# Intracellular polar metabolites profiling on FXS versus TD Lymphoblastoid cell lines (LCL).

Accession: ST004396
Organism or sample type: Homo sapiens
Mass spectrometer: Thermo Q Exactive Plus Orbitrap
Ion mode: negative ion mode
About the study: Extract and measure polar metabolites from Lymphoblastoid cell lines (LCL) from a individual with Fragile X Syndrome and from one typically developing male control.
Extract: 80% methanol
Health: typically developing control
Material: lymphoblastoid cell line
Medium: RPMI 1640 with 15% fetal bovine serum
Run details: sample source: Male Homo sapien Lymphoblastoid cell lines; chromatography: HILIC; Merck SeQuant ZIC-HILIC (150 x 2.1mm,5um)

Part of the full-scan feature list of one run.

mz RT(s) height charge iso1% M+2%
157.116 380 4.7e4 - - -
167.107 381 4.4e4 - - -
87.019 381 4.0e4 - - -
156.056 383 1.1e5 - - -
147.030 383 1.1e5 - - -
159.030 383 1.1e5 - - -
178.061 383 1.1e5 - - -
199.062 383 8.8e4 - - -
176.046 383 7.7e4 - - -
173.056 383 6.8e4 - - -
218.068 383 6.8e4 - - -
218.104 383 5.9e4 - - -
138.019 383 5.8e4 - - -
143.035 383 5.8e4 - - -
158.054 383 5.2e4 - - -
117.045 383 5.0e4 - - -
136.014 383 4.3e4 - - -
222.078 383 4.2e4 - - -
258.100 383 4.1e4 - - -
219.088 384 5.2e4 - - -
174.977 384 4.5e4 - - -
157.129 384 4.1e4 - - -
147.067 386 4.0e5 - - -
90.008 386 3.5e5 - - -
146.071 386 2.2e5 - - -
138.066 386 2.1e5 - - -
225.089 386 1.9e5 - - -
196.062 386 1.4e5 - - -
191.093 386 1.2e5 - - -
174.066 386 1.2e5 - - -
205.073 386 1.1e5 - - -
158.071 386 1.0e5 - - -
148.062 386 7.9e4 - - -
217.072 386 7.3e4 - - -
224.094 386 6.2e4 - - -
94.040 386 5.9e4 - - -
188.939 386 5.7e4 - - -
178.073 386 5.5e4 - - -
180.041 386 5.2e4 - - -
139.061 386 5.2e4 - - -
187.097 387 1.9e5 - - -
144.974 389 5.3e4 - - -
300.040 390 5.0e4 - - -
189.077 392 3.4e5 - - -
152.001 392 1.8e5 - - -
76.003 392 1.5e5 - - -
214.073 392 1.5e5 - - -
200.094 392 1.4e5 - - -
135.067 392 1.1e5 - - -
89.013 392 8.9e4 - - -
104.024 392 8.6e4 - - -
97.003 392 7.2e4 - - -
188.093 392 7.1e4 - - -
149.035 392 6.9e4 - - -
180.077 392 6.7e4 - - -
220.084 392 4.9e4 - - -
135.038 392 4.6e4 - - -
170.046 392 4.4e4 - - -
206.068 392 4.1e4 - - -
99.019 393 3.5e5 - - -
100.984 393 3.2e5 - - -
146.035 393 2.5e5 - - -
138.030 393 1.8e5 - - -
376.119 393 1.5e5 1 17 -
98.035 393 1.1e5 - - -
127.050 393 1.0e5 - - -
177.041 393 1.0e5 - - -
132.029 393 9.9e4 - - -
76.987 393 9.4e4 - - -
229.084 393 8.4e4 - - -
84.019 393 8.0e4 - - -
141.030 393 7.3e4 - - -
154.061 393 7.0e4 - - -
189.041 393 6.2e4 - - -
139.014 393 5.1e4 - - -
265.148 393 5.0e4 - - -
199.097 393 4.3e4 - - -
252.032 393 4.2e4 - - -
140.071 395 7.1e4 - - -
140.977 395 4.4e4 - - -
131.090 395 3.9e4 - - -
251.101 396 1.7e5 1 12 -
192.087 396 1.1e5 - - -
136.990 396 4.0e4 - - -
169.097 397 2.0e5 - - -
95.979 397 1.2e5 - - -
133.991 397 8.0e4 - - -
154.946 397 7.5e4 - - -
212.039 397 7.4e4 - - -
139.006 397 5.7e4 - - -
260.013 397 5.6e4 - - -
145.086 397 5.5e4 - - -
136.862 397 5.2e4 - - -
288.022 397 4.0e4 - - -
172.957 399 3.5e5 - - -
201.077 399 1.6e5 - - -
238.128 399 5.3e4 - - -
122.975 399 5.2e4 - - -
115.052 399 4.5e4 - - -
215.056 399 4.2e4 - - -
294.179 399 4.0e4 - - -
181.086 399 4.0e4 - - -
76.969 400 1.9e5 - - -
204.088 400 1.2e5 - - -
117.020 400 1.2e5 - - -
172.046 400 1.1e5 - - -
211.073 400 7.6e4 - - -
176.057 400 7.5e4 - - -
213.077 400 6.7e4 - - -
154.048 400 6.6e4 - - -
162.030 400 6.5e4 - - -
89.013 400 5.9e4 - - -
123.030 400 5.2e4 - - -
97.003 400 5.2e4 - - -
185.046 400 4.8e4 - - -
172.051 400 4.7e4 - - -
190.062 400 4.5e4 - - -
219.088 400 4.5e4 - - -
108.032 400 4.4e4 - - -
218.104 400 4.3e4 - - -
84.027 400 4.0e4 - - -
105.018 402 2.1e5 - - -
103.998 402 1.9e5 - - -
114.051 402 6.8e4 - - -
187.108 402 4.2e4 - - -
139.975 402 4.1e4 - - -
200.023 403 2.4e5 - - -
96.976 403 8.9e4 - - -
140.985 403 4.4e4 - - -
212.023 405 3.9e5 - - -
202.048 405 2.1e5 - - -
168.077 405 1.2e5 - - -
242.041 405 1.1e5 1 5 -
135.067 405 6.8e4 - - -
265.044 405 6.3e4 - - -
108.044 405 4.7e4 - - -
141.066 405 4.7e4 - - -
391.155 405 4.5e4 1 20 -
383.123 405 6.2e4 1 20 -
127.039 406 4.5e4 - - -
308.013 407 5.2e4 1 9 -
184.967 409 4.3e4 - - -
167.107 409 4.2e4 - - -
218.104 410 4.2e4 - - -
140.965 413 6.2e4 - - -
96.959 413 4.2e4 - - -
126.055 413 4.0e4 - - -
146.024 415 4.6e4 - - -
137.096 415 4.1e4 - - -
229.048 416 4.5e4 - - -
80.964 418 2.6e5 - - -
180.957 418 8.1e4 - - -
135.023 418 5.3e4 - - -
157.116 418 4.7e4 - - -
156.942 418 4.7e4 - - -
94.003 419 1.5e5 - - -
117.020 419 1.0e5 - - -
182.046 419 6.3e4 - - -
213.078 419 5.6e4 - - -
169.051 419 5.6e4 - - -
172.070 419 5.6e4 - - -
90.932 419 4.3e4 - - -
92.032 419 4.1e4 - - -
172.051 419 4.0e4 - - -
122.071 419 4.0e4 - - -
348.087 419 1.2e5 1 14 4
158.046 420 1.4e5 - - -
188.057 420 1.2e5 - - -
156.056 420 8.0e4 - - -
148.062 420 6.5e4 - - -
142.040 420 6.2e4 - - -
203.057 420 5.8e4 - - -
155.035 420 5.1e4 - - -
149.054 420 4.3e4 - - -
135.023 422 1.1e5 - - -
135.033 422 6.5e4 - - -
173.117 422 4.5e4 - - -
120.065 422 4.3e4 - - -
222.098 422 7.4e4 - - -
90.970 423 1.6e5 - - -
135.013 423 4.6e4 - - -
242.052 425 1.7e5 - - -
366.109 425 1.6e5 - - -
117.018 425 1.5e5 - - -
143.034 425 9.5e4 - - -
125.060 425 4.6e4 - - -
239.004 425 4.5e4 - - -
243.062 425 1.1e5 - - -
322.083 426 2.7e5 - - -
293.049 426 1.5e5 1 6 -
153.016 426 8.5e4 - - -
279.053 426 7.7e4 1 24 -
83.013 426 7.0e4 - - -
97.028 426 6.0e4 - - -
155.070 426 5.3e4 - - -
71.012 428 3.0e5 - - -
138.066 428 2.5e5 - - -
87.007 428 2.4e5 - - -
74.992 428 1.5e5 - - -
76.003 428 1.1e5 - - -
